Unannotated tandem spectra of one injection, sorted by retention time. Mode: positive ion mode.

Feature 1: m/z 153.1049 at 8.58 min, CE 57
m/z: 59.0684; 60.0717; 60.0747; 61.0780; 61.0811; 62.0844; 87.0634; 88.0692; 89.0722; 90.0791; 106.1025; 107.0853; 107.1059; 108.0897; 134.0741; 135.0793; 136.0848
Rel. Int.: 2; 2; 6; 6; 4; 4; 8; 19; 62; 60; 2; 2; 7; 4; 2; 20; 100

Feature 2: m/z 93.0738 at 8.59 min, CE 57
m/z: 58.7821; 79.5606; 93.0738
Rel. Int.: 58; 64; 100

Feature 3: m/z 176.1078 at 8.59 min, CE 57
m/z: 60.0748; 61.0811; 75.0301; 76.0361; 82.9998; 83.0597; 84.0558; 88.0697; 89.0758; 107.0858; 113.0113; 135.0813; 159.0721
Rel. Int.: 19; 24; 20; 13; 3; 9; 3; 15; 94; 9; 3; 100; 4

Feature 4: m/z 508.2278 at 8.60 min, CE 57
m/z: 72.9372; 79.0333; 89.9645; 150.0150; 180.0478; 340.1031; 357.1263
Rel. Int.: 37; 13; 19; 21; 17; 25; 100

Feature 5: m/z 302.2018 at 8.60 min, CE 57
m/z: 62.0329; 183.8834; 273.9722
Rel. Int.: 100; 94; 88

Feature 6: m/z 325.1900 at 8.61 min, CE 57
m/z: 93.0488; 97.0371; 104.9082; 132.0551; 152.1082; 156.0791; 174.0892; 229.1222; 319.8683
Rel. Int.: 15; 18; 18; 16; 19; 22; 100; 19; 21

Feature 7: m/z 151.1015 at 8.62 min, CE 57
m/z: 58.0622; 59.0684; 60.0747; 86.0568; 87.0632; 88.0694; 89.0534; 105.0958; 106.0800; 133.0686; 134.0749; 135.0808; 151.1013
Rel. Int.: 3; 12; 12; 14; 73; 100; 1; 8; 5; 11; 99; 1; 11

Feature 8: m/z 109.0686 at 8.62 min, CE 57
m/z: 54.2386; 63.0633; 73.2876; 79.3869; 79.5445; 91.0582; 109.0685
Rel. Int.: 1; 100; 1; 1; 2; 15; 4

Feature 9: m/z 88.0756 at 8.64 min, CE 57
m/z: 54.0091; 60.0747; 70.0650; 88.0758
Rel. Int.: 3; 100; 20; 65

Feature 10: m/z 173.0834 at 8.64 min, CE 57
m/z: 52.9849; 59.0684; 60.0747; 74.0236; 75.0299; 90.9028; 106.0799; 125.9861; 139.0654
Rel. Int.: 21; 69; 32; 100; 85; 46; 29; 26; 30

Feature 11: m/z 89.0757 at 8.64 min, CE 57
m/z: 61.0810; 69.0855; 72.0444; 89.0758
Rel. Int.: 60; 2; 14; 100

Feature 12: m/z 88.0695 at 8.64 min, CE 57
m/z: 60.0747; 70.0652; 71.0491; 88.0694
Rel. Int.: 46; 13; 2; 100

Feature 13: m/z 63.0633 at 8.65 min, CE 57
m/z: 61.0020; 63.0633
Rel. Int.: 1; 100

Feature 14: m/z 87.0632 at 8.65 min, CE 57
m/z: 59.0685; 87.0632
Rel. Int.: 43; 100

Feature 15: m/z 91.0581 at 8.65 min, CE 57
m/z: 64.1724; 65.0386; 73.0477; 91.0587
Rel. Int.: 6; 10; 7; 100

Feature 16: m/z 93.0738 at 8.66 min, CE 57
m/z: 54.8732; 56.8957; 90.8708; 93.0740
Rel. Int.: 53; 45; 56; 100

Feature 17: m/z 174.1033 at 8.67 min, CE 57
m/z: 59.0685; 60.0747; 61.0810; 69.0307; 75.0300; 76.0363; 77.0425; 79.0915; 80.0577; 81.0640; 106.0801; 107.0864; 128.1308; 130.1309; 156.0812; 157.0630; 157.0771; 174.1038
Rel. Int.: 8; 64; 45; 4; 100; 60; 4; 8; 4; 23; 10; 31; 5; 3; 16; 9; 27; 37

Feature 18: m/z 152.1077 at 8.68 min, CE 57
m/z: 59.0685; 60.0747; 61.0811; 87.0632; 88.0695; 89.0758; 106.0801; 106.1023; 107.0861; 133.0682; 134.0748; 135.0812; 152.1075
Rel. Int.: 6; 13; 9; 29; 89; 82; 1; 8; 4; 1; 15; 100; 12

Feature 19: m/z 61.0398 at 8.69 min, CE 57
m/z: 61.0398
Rel. Int.: 100

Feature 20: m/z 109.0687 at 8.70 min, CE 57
m/z: 63.0634; 91.0584; 109.0686
Rel. Int.: 100; 13; 4

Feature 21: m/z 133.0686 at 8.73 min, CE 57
m/z: 50.0748; 58.0622; 59.0685; 74.0242; 85.0507; 86.0569; 87.0632; 105.0737; 133.0685
Rel. Int.: 1; 7; 9; 2; 20; 83; 100; 2; 25

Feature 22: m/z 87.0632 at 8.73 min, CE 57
m/z: 59.0685; 64.1003; 87.0632
Rel. Int.: 59; 3; 100

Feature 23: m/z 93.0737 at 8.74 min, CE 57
m/z: 55.6255; 60.5689; 62.3430; 69.6918; 70.0223; 71.8173; 89.7257; 91.3913; 93.0735
Rel. Int.: 42; 53; 57; 44; 49; 48; 46; 46; 100

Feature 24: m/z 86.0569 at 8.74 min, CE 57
m/z: 58.0622; 59.4297; 72.4451; 81.8309; 86.0568
Rel. Int.: 58; 1; 2; 2; 100

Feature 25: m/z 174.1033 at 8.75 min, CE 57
m/z: 59.0684; 60.0748; 61.0810; 64.0220; 75.0300; 76.0362; 79.0913; 81.0639; 85.0506; 86.0569; 87.0631; 103.9172; 106.0800; 106.9631; 107.0864; 128.1308; 133.0685; 156.0702; 157.0766; 174.1035
Rel. Int.: 15; 63; 38; 4; 100; 56; 7; 20; 4; 17; 22; 4; 7; 4; 34; 15; 38; 10; 24; 40

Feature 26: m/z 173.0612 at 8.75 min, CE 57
m/z: 62.9900; 75.0297; 155.0506; 173.0610
Rel. Int.: 37; 65; 100; 74

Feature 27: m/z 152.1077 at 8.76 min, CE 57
m/z: 58.0593; 58.0622; 58.0653; 59.0655; 59.0685; 60.0718; 60.0748; 61.0810; 69.0205; 85.0507; 86.0567; 87.0604; 88.0668; 89.0501; 89.0758; 98.1122; 104.0677; 105.0738; 106.0772; 106.1024; 107.0864; 133.0673; 134.0726; 135.0812; 152.1069
Rel. Int.: 2; 6; 2; 8; 25; 24; 14; 8; 1; 6; 30; 76; 100; 5; 68; 1; 1; 16; 63; 7; 5; 3; 70; 88; 10

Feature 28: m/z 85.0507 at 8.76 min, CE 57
m/z: 57.0559; 68.3181; 68.4448; 73.3191; 82.0788; 85.0507
Rel. Int.: 51; 7; 6; 8; 6; 100

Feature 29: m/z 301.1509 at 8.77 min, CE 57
m/z: 51.9045; 68.9167; 87.0629; 151.0790; 283.0037
Rel. Int.: 32; 34; 49; 100; 33

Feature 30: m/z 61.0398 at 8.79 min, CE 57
m/z: 61.0398
Rel. Int.: 100

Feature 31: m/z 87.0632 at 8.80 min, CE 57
m/z: 50.4473; 59.0685; 59.7220; 87.0632
Rel. Int.: 2; 57; 2; 100

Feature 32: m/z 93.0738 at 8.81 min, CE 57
m/z: 69.3887; 93.0739
Rel. Int.: 39; 100

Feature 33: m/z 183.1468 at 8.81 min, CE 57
m/z: 55.9345; 56.9424; 67.9350; 72.9371; 74.9752; 75.0966; 76.1028; 77.1091; 90.9477; 98.0623; 109.1277; 113.9637; 119.1084; 120.1149; 121.0987; 122.1304; 123.1149; 131.9742; 141.9589; 148.9772; 159.9691; 166.1203; 183.1467
Rel. Int.: 7; 58; 2; 40; 2; 7; 35; 71; 16; 2; 2; 88; 5; 40; 5; 9; 7; 31; 27; 3; 27; 100; 5

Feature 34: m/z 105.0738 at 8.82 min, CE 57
m/z: 56.8239; 58.8321; 58.8564; 59.0685; 62.4841; 65.3193; 65.7958; 74.2868; 87.0633; 90.0154; 96.7150
Rel. Int.: 5; 6; 7; 51; 5; 6; 5; 6; 100; 6; 7

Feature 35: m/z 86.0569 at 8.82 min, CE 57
m/z: 58.0622; 63.0495; 69.0703; 86.0572
Rel. Int.: 70; 12; 20; 100

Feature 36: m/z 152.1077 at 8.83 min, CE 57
m/z: 58.0653; 59.0684; 59.0734; 60.0717; 60.0747; 61.0810; 85.0504; 86.0566; 87.0628; 88.0699; 89.0758; 90.0596; 96.9926; 105.0735; 106.0772; 106.1022; 107.0865; 134.0743; 135.0812; 152.1074
Rel. Int.: 2; 6; 1; 2; 9; 8; 1; 5; 30; 81; 84; 2; 1; 3; 12; 8; 6; 23; 100; 15

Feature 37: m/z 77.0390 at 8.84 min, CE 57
m/z: 50.0152; 51.0232; 53.0388; 63.2708; 65.7810; 66.5488; 77.0386
Rel. Int.: 16; 100; 18; 13; 13; 18; 33

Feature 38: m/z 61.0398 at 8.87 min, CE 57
m/z: 61.0398
Rel. Int.: 100

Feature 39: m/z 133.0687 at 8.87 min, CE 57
m/z: 58.0622; 85.0508; 86.0570; 87.0632; 88.0281; 133.0680
Rel. Int.: 9; 20; 81; 100; 8; 18

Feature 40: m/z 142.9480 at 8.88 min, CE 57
m/z: 126.0515
Rel. Int.: 100

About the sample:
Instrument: Thermo Q Exactive HF hybrid Orbitrap
Run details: run type: blank
Title: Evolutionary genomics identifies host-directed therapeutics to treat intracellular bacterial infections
